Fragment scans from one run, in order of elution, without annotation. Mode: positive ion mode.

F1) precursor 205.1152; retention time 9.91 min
mz,intensity
203.0575,7
189.0422,4
187.0540,13
187.0313,8
186.9551,5
186.1063,5
186.0485,91
185.0879,5
185.0416,100
184.0425,5
175.0732,6
169.0770,6
167.9150,4
154.0747,12
153.0132,5
152.0569,7
143.0815,5
141.0721,5
128.9837,5
126.0108,6
125.0053,13
102.0473,4

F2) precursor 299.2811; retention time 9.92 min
mz,intensity
284.0240,6
283.2838,32
283.1920,7
282.2804,100
258.9539,5
242.1139,5
236.8735,6
210.0589,5
203.1040,5
199.0866,6
194.1348,6
194.0083,5
187.8746,5
185.0813,6
182.1070,5
173.1219,5
151.9128,6
151.0637,7
145.1093,5
135.1124,12

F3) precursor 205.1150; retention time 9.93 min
mz,intensity
203.0468,4
188.0561,5
187.0485,10
186.0479,100
185.0420,61
184.0331,17
172.0269,4
160.9110,5
160.0364,5
153.9901,5
153.0712,10
140.0739,5
129.1682,6
126.0118,6
125.0047,8
122.9654,4
109.0103,5
104.0505,5
97.0103,6

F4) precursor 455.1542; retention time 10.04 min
mz,intensity
453.1737,9
399.1662,6
396.1691,11
395.1715,91
383.2083,6
351.1370,5
335.1448,48
317.1514,6
312.2327,5
304.1356,5
278.1612,6
276.1235,9
275.1236,9
243.9889,6
233.1487,5
222.0888,5
215.0980,8
213.1019,8
204.9730,6
201.1678,6
194.1272,6
188.0440,7
184.1162,6
183.1519,5
175.0336,7
158.0161,5
139.0434,8
134.1021,15
133.1005,100
132.9836,6
127.0737,7
119.0865,5
107.0790,9
106.0701,6
105.0699,30
103.0526,8

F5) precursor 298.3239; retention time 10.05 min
mz,intensity
283.3221,23
282.2884,15
279.0842,13
277.0697,12
276.9403,11
267.0129,14
237.0998,14
226.1348,13
226.0460,12
215.1407,12
215.0923,16
213.0090,12
211.0174,14
210.1310,12
210.1013,12
209.1590,19
197.1562,15
195.1460,16
186.2205,77
180.1690,11
178.0864,14
158.1886,100
156.1419,21
153.0335,15
152.1393,16
145.1012,13
142.0334,14
132.0922,11
124.0547,19
112.0730,22

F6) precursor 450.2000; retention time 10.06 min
mz,intensity
433.3412,8
433.2163,7
389.1958,5
380.0218,6
361.1906,7
351.0895,7
319.1632,6
308.8252,6
307.1765,8
288.9975,5
254.1536,7
253.1552,11
247.9976,6
245.9968,6
233.1228,6
225.1175,5
224.1525,7
193.1174,8
185.0677,9
176.0695,6
175.0725,6
162.9072,5
159.0090,5
152.0547,6
151.1075,8
149.0538,7
137.1005,9
134.1017,10
133.1006,100
131.0833,8
120.0890,6
119.0839,10
118.0776,5
105.0710,61
101.1095,5
97.0740,10

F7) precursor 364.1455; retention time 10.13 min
mz,intensity
338.3184,10
325.1623,10
305.2069,12
305.1479,28
304.1508,92
301.1486,14
282.1674,10
277.1005,15
266.1242,10
251.0828,12
249.1118,13
245.1265,21
244.1377,17
207.1007,10
199.0861,10
196.9551,13
184.8036,10
180.1389,16
165.0859,11
163.1277,14
162.1258,100
161.8791,11
161.0577,11
147.0991,12
145.1031,13
139.0749,14
136.9759,10
135.1187,13
135.0772,11
132.0800,10
125.0301,10
121.0669,10
120.0826,22
118.0664,14
117.0713,13
107.0885,12

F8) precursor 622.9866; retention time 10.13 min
mz,intensity
558.0148,28
541.0112,19
540.0062,100
477.9908,40
475.9928,18
457.9837,6
455.9860,14
415.9691,11
413.9741,12
393.9677,18
373.9617,5
351.9568,7
331.9548,9
289.9434,6
269.9388,6

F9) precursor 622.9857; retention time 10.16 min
mz,intensity
559.0151,4
558.0151,30
541.0057,10
540.0058,100
478.9900,6
477.9877,37
475.9941,23
457.9786,6
455.9847,16
415.9711,14
413.9780,12
393.9699,23
353.9568,5
351.9584,6
349.9649,4
333.9469,6
331.9527,9
290.9275,5
289.9428,8
269.9364,5

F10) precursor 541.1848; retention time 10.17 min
mz,intensity
539.2095,7
482.2063,33
481.2034,100
422.1842,6
421.1804,37
362.1665,10
361.1615,15
301.1414,10
219.1343,12
177.1251,9
174.9753,4
167.0757,4
160.1215,7
159.1155,75
146.1056,5
132.0827,4
131.0845,19
118.0722,5
117.0715,9
105.0671,5

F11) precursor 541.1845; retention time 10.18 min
mz,intensity
539.2111,12
482.2043,18
481.2030,100
422.1912,8
421.1823,33
362.1691,4
361.1742,10
311.1150,4
301.1390,7
219.1353,6
191.1103,5
160.1190,9
159.1156,82
131.0854,22
130.0741,4
117.0714,27
106.0747,5

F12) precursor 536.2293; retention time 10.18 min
mz,intensity
518.2862,6
387.2781,5
351.1518,6
346.1967,6
339.0060,6
337.1693,7
326.1647,7
320.1857,7
309.2497,6
297.1727,7
292.2351,7
282.2756,19
259.1612,5
257.0048,7
229.1099,6
221.0784,6
219.1351,27
194.1208,6
173.2028,7
173.0833,10
160.1201,23
159.1167,100
157.0984,6
145.0999,17
136.0891,6
132.0875,7
131.0872,29
130.0784,9
124.9677,6
120.0877,7
117.0669,18
115.0214,7
112.9461,6
111.0421,10
106.0760,7
105.0679,10

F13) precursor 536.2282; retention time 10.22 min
mz,intensity
481.2032,8
410.1599,7
365.8995,6
357.1898,8
283.2790,6
282.2794,10
251.1257,8
246.2006,6
232.9032,5
221.9166,7
221.1467,9
220.1406,11
219.1373,94
210.1140,6
203.0604,5
195.0382,5
193.0796,6
191.1078,12
178.0935,5
177.1246,8
175.1143,7
174.0962,10
173.0973,77
159.1178,26
155.0851,23
145.0995,63
145.0609,8
140.0683,6
135.0816,7
132.0862,9
131.0847,100
129.0702,14
119.0855,12
117.0707,25
105.0691,10
97.0651,7

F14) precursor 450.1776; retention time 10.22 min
mz,intensity
392.1915,7
391.1848,19
390.1894,100
332.1710,5
331.1704,10
330.1667,36
271.1528,4
270.1479,19
206.1487,6
190.1490,8
189.1432,9
188.1430,83
161.1340,6
159.1036,8
147.1201,5
143.0864,6
129.0646,5
119.0861,8
106.0760,5
105.0717,15

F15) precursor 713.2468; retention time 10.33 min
mz,intensity
655.2802,6
654.2816,37
653.2770,100
594.2529,8
593.2550,46
534.2499,4
533.2369,15
473.2159,15
437.1930,11
413.1902,6
353.1706,5
331.1914,8
289.1801,5
272.1713,12
271.1699,37
212.1531,6
211.1479,52
169.1008,6
143.0847,5
131.0836,8
119.0847,7

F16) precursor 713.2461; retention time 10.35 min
mz,intensity
655.2918,9
654.2805,31
653.2770,100
594.2537,10
593.2562,65
533.2365,16
473.2184,8
438.1941,22
437.1923,35
413.1913,10
331.1917,5
272.1745,6
271.1685,32
225.1266,5
212.1564,4
211.1468,50
197.1326,8
183.1074,5
169.1041,5
161.0961,4
159.1208,5
155.0856,7
143.0850,6
141.0690,4

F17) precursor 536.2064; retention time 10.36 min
mz,intensity
477.2227,36
476.2220,100
437.1909,14
417.2048,11
416.2017,47
357.1964,6
356.1884,20
352.2136,8
296.1605,15
283.2873,6
282.2762,7
254.1430,8
237.0896,7
236.1432,10
232.1709,16
220.1356,6
215.1661,8
214.1575,34
194.0161,6
178.1127,6
173.0977,8
171.1135,7
168.0910,6
162.0518,6
161.1302,10
160.2088,6
156.0905,6
146.1092,7
144.0801,8
139.0782,7
137.1181,6
132.0916,10
131.0851,23
129.0700,14
117.0638,6
105.0700,12

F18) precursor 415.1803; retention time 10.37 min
mz,intensity
366.3371,5
271.1083,5
253.0509,4
200.1150,4
179.1471,4
156.0999,6
135.0804,16
130.0334,6
120.0829,8
119.1247,4
119.0850,100
111.0432,9
107.0847,19

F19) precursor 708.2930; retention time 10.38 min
mz,intensity
653.2782,7
651.2839,5
564.5107,10
563.5100,7
438.2000,5
437.1877,12
331.1892,29
289.1830,6
272.1685,10
271.1685,100
243.1346,6
225.1263,29
211.1464,14
208.1237,4
207.1142,12
201.1282,5
197.1304,15
184.1230,10
183.1200,15
182.1069,4
181.1054,7
169.1009,7
143.0828,13
105.0724,6

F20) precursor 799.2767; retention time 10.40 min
mz,intensity
741.3288,8
740.3127,25
739.3148,100
681.2969,5
680.2924,16
679.2965,34
620.2751,6
619.2689,24
560.2488,4
559.2501,13
500.2327,6
499.2254,7
477.2620,5
439.2310,4
439.2029,4
437.1941,11
417.2309,5
409.2690,5
358.2106,6
357.2053,23
298.1853,10
297.1846,40
238.1646,6
237.1648,27
195.1156,6
182.1012,4
181.1001,13
171.1130,4
167.0863,4
157.1004,6
143.0901,6

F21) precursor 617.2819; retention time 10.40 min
mz,intensity
477.9889,5
300.1937,7
241.1763,18
240.1732,100
223.1456,5
211.1358,4
199.1467,5
170.0972,6
158.1082,13
157.1012,33
155.0864,6
143.0859,13
131.0878,4

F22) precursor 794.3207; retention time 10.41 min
mz,intensity
791.3096,4
739.3078,16
679.2939,5
615.3210,4
477.2391,8
437.2055,8
417.2251,35
409.2726,5
358.2076,21
357.2037,68
299.1951,4
298.1925,15
297.1837,73
269.1642,4
255.1726,5
251.1385,8
238.1656,5
237.1632,100
223.1436,6
209.1283,6
195.1163,8
181.0999,19
179.0845,5
171.1096,4
170.1067,4
169.0927,6
157.1022,9
145.0976,10
143.0818,6
141.0648,5
134.0575,4
131.0855,7
129.0683,4
119.0813,6
107.0833,5

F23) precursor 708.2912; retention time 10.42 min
mz,intensity
653.2676,9
648.3051,12
588.2745,10
565.5040,16
564.5012,18
563.5138,16
549.2380,9
531.2191,7
437.1993,10
433.7684,7
391.2260,9
349.1938,14
332.1825,7
331.1896,47
295.1184,7
289.1801,17
272.1738,12
271.1663,100
243.1362,9
229.1556,20
225.1221,15
212.1503,15
211.1451,60
210.1358,8
207.1160,15
197.1317,18
185.1335,8
184.1169,10
183.1162,33
172.1195,9
169.1013,19
159.1019,7
157.1031,8
155.0874,8
148.0739,8
95.0857,9

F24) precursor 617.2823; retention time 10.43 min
mz,intensity
615.5836,6
539.9943,11
431.2418,8
409.1669,4
355.1402,5
335.1700,5
318.2047,7
300.1926,5
258.1848,7
241.1759,15
240.1736,100
212.1518,5
209.1205,7
195.1151,5
192.1342,5
158.1089,11
157.1027,5
143.0842,4
123.0424,4
117.0675,5

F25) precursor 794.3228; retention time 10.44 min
mz,intensity
739.3254,15
717.3296,6
679.3054,5
537.2635,5
478.2517,7
477.2385,7
435.2491,5
418.2231,5
417.2284,19
409.2685,5
409.1710,5
363.1653,5
358.2119,21
357.2062,89
329.1733,5
311.1670,7
298.1897,32
297.1837,100
270.1654,6
269.1518,15
252.1402,5
251.1392,13
238.1638,6
237.1635,26
233.1294,9
223.1487,5
209.1308,22
181.0969,6
170.1011,6
169.0905,5
167.0820,7
165.0867,5
158.1130,5
155.0829,6
131.0892,6
103.1228,5

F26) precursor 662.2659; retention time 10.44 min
mz,intensity
660.5074,6
659.4697,7
604.2946,10
603.2951,27
602.2905,100
598.8114,6
543.2747,21
542.2720,49
541.1827,5
484.2568,5
483.2621,9
482.2511,34
481.1832,9
427.8465,5
423.2457,5
422.2315,16
409.2181,5
409.1753,6
382.3113,5
377.0546,5
363.2040,12
355.1459,6
341.2249,5
333.2112,5
333.1635,10
298.2127,9
288.0497,5
285.7076,5
280.2036,7
249.0888,5
239.1606,5
209.0794,6
202.1597,8
184.9753,5
153.0542,5
145.1041,5

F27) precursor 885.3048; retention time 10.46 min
mz,intensity
883.3705,6
827.3622,9
826.3560,45
825.3542,100
799.3080,5
766.3394,13
765.3330,38
706.3201,7
705.3132,17
645.2902,12
587.5466,8
586.2744,4
585.2643,7
525.2400,6
444.2414,6
443.2537,11
385.2302,9
384.2328,11
383.2220,26
324.2043,14
323.1974,28
301.1697,8
263.1778,16
238.1578,5
221.1314,5
214.1210,4
213.1139,11
199.0938,4
184.1215,7
183.1091,7
182.1041,6
173.1429,5
171.1178,5
169.0976,6
145.0981,5
117.0688,5

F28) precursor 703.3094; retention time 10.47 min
mz,intensity
564.5039,5
563.5034,9
327.2144,7
326.2103,28
284.1999,4
267.1944,19
266.1888,100
237.1507,5
184.1250,6
183.1158,11
181.1011,5
169.1009,6
155.0856,7
143.0847,5

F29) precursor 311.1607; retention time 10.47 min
mz,intensity
309.3234,70
304.8721,5
297.2591,6
273.1533,5
261.1523,7
259.0715,5
255.1187,5
253.1508,6
249.1518,12
246.1005,6
238.0465,5
237.2328,6
237.1105,21
225.1041,6
219.1057,11
210.1187,6
209.1168,100
203.1197,9
193.0853,9
191.1067,19
185.0672,5
181.1198,15
181.0479,10
171.1118,5
165.1272,6
163.1427,5
163.0404,11
155.0598,5
154.0544,10
153.1233,5
151.0815,4
136.1265,5
125.0273,6
112.0791,4
111.0475,6
107.0477,4

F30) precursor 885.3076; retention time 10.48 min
mz,intensity
883.3540,6
827.3558,14
826.3505,39
825.3519,100
766.3364,18
765.3294,57
705.2997,18
645.2908,7
585.2665,11
526.2468,5
504.2679,5
452.2719,5
444.2487,5
443.2411,6
384.2195,8
383.2621,6
383.2215,23
373.3461,5
324.2012,11
323.2804,5
323.2017,35
301.1643,5
277.1541,7
264.1839,5
263.1762,11
259.1451,7
250.1622,4
213.1091,5
207.1130,8
199.0997,5
195.1152,5
181.1017,5
157.1006,4
155.0856,7
133.1010,5
111.0423,5

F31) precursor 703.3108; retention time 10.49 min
mz,intensity
626.3189,6
564.5084,6
563.5032,36
473.2628,5
443.2495,4
438.1950,14
437.1911,33
405.2450,4
386.2264,5
344.2195,7
326.2095,43
295.1174,5
285.2009,4
284.1984,8
275.1741,5
275.1538,4
268.1939,5
267.1924,18
266.1888,100
238.1561,6
196.1076,7
195.1029,5
184.1218,14
183.1161,8
169.1007,9
162.1288,6
143.0885,5
141.0691,4

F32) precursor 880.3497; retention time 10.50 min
mz,intensity
825.3436,14
805.3673,5
803.3771,15
765.3379,5
743.3483,5
503.2602,19
467.2007,8
444.2459,21
443.2430,60
438.1940,6
437.1924,31
384.2270,24
383.2209,100
341.1984,5
337.1737,5
324.1994,6
323.1994,77
301.1668,8
295.1689,9
277.1563,12
275.1572,6
269.1509,5
263.1825,15
249.1626,6
236.1533,5
235.1469,16
235.1060,8
221.1305,12
207.1225,9
195.1113,10
181.1040,8
166.1346,5
157.1045,6
143.0847,10
131.0836,6
125.0622,5

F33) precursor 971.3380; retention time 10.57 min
mz,intensity
969.3924,35
968.4340,42
967.4274,36
966.4375,13
913.3799,22
912.3901,52
911.3812,100
909.3817,12
907.4487,10
891.4224,10
852.3699,20
851.3551,27
847.4120,12
791.3324,16
731.3143,18
671.3147,9
559.5098,15
531.2817,11
471.2645,16
470.2562,24
469.2548,42
438.1993,9
437.1875,43
409.2380,11
351.2194,9
350.2189,18
349.2159,15
290.2047,10
248.9397,11
234.1422,11
217.1246,11
195.1174,9
186.0249,9
183.1063,10
131.0846,9
117.0683,16

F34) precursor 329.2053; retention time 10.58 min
mz,intensity
310.0822,41
293.1834,68
267.1449,44
254.2210,48
249.1787,53
243.0558,62
225.0450,81
223.0630,61
218.1630,45
205.1031,52
201.1659,48
197.0668,58
179.1041,45
156.0615,100
151.1269,41
147.0489,47
146.0989,55
141.0705,41
137.0594,45
135.0502,42
123.0795,47
122.0963,53
121.1034,55
95.0859,60

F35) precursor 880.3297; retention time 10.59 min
mz,intensity
877.3576,6
822.3825,13
821.3767,38
820.3724,100
820.2924,6
803.3706,6
761.3555,24
760.3492,42
727.4006,7
701.3055,6
700.3339,13
640.3085,8
580.2823,10
520.2656,10
469.1982,14
443.2591,6
439.2673,9
438.2598,13
437.1952,7
384.2183,6
383.2185,14
379.2436,20
378.2418,29
337.2335,7
323.1983,7
319.2206,16
318.2184,35
301.1617,5
277.1586,6
239.1650,6
236.1549,10
235.1485,10
199.0977,8
147.1137,6
129.0663,6
111.0437,9

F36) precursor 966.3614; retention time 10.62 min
mz,intensity
964.5470,6
963.3738,9
908.4100,29
907.4117,36
906.4088,100
887.4598,6
885.4528,6
848.4059,9
847.3973,8
846.3946,28
787.3817,6
786.3585,9
726.3437,8
589.3020,6
586.3218,6
529.2786,8
525.2992,9
524.3104,7
469.2558,8
465.2837,11
464.2719,25
438.1879,6
409.2341,18
407.2262,7
405.2611,30
404.2675,37
362.2479,7
349.2170,9
345.2394,18
344.2424,20
316.2115,6
265.1821,6
207.1132,6
204.1355,7
169.0915,7
119.0883,7

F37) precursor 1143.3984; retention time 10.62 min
mz,intensity
1141.5094,19
1141.4573,18
1085.4679,30
1084.4700,99
1083.4589,100
1081.4711,12
1025.4683,15
1024.4478,22
1023.4303,23
974.4582,14
966.4404,16
873.9620,16
701.3577,16
643.3462,13
642.3854,14
642.3276,23
641.3184,18
581.3101,19
523.2929,17
522.2968,37
521.2911,14
507.1974,13
462.2570,15
461.2669,16
437.1905,13
435.2616,13
433.2331,17
401.2466,17
348.2040,17
342.2399,17
321.1989,13
287.1395,15
237.1134,14
213.1135,19
142.0708,21
101.0653,16

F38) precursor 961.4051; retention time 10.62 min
mz,intensity
906.4058,28
885.4168,8
884.4242,17
873.4594,7
644.3394,10
585.3247,10
584.3245,19
542.3105,10
525.3078,14
524.2976,53
482.2965,8
466.2924,11
465.2823,31
464.2798,100
438.1782,7
437.1917,8
422.2760,8
414.9510,7
406.2607,9
405.2626,19
404.2580,84
381.2073,7
362.2400,9
345.2362,27
344.2373,60
290.1878,11
267.1880,7
264.1686,9
247.1389,11
238.1568,11
221.1311,11
207.1156,7
171.1157,7
169.0985,13
167.0830,8
123.0816,8

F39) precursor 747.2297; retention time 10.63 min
mz,intensity
689.2817,6
688.2703,46
687.2601,100
629.2446,8
628.2410,6
627.2427,48
626.2460,17
625.2446,59
567.2206,22
566.2303,14
565.2301,36
507.1926,18
506.1995,7
505.1978,17
437.1922,63
425.2020,7
365.1787,9
337.2340,7
335.2172,10
327.1738,6
323.1659,7
307.1572,6
306.1507,19
305.1467,13
258.2679,5
243.1396,38
191.0757,6
183.1154,68
173.0799,6
155.0843,14
141.0691,25
135.0766,15
129.0683,14
105.0345,28
102.0645,5
95.0521,5

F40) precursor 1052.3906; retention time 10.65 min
mz,intensity
1050.4164,23
995.4521,18
994.4568,29
993.4545,86
992.4482,100
975.4286,14
972.4590,14
932.4365,27
615.3150,29
611.3369,22
610.3297,17
556.2958,23
555.2866,24
551.3140,17
550.3202,28
495.2693,40
492.2926,15
491.2980,22
490.2923,45
435.2520,19
431.2765,62
430.2802,41
430.2296,16
393.2503,14
383.2373,16
375.2418,16
371.2555,19
370.2491,24
352.2202,13
329.1874,22
245.1435,13
240.1744,15
207.1256,13
145.1041,21
129.0651,17
119.0815,16

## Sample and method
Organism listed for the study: Colostethus panamansis
Mass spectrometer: maXis
Run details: extract: ethyl acetate; setting: dorsal skin; medium: R2A broth
Title: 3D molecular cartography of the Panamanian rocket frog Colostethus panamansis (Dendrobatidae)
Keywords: Colostethus panamansis, 3D molecular cartography, skin-associated bacteria
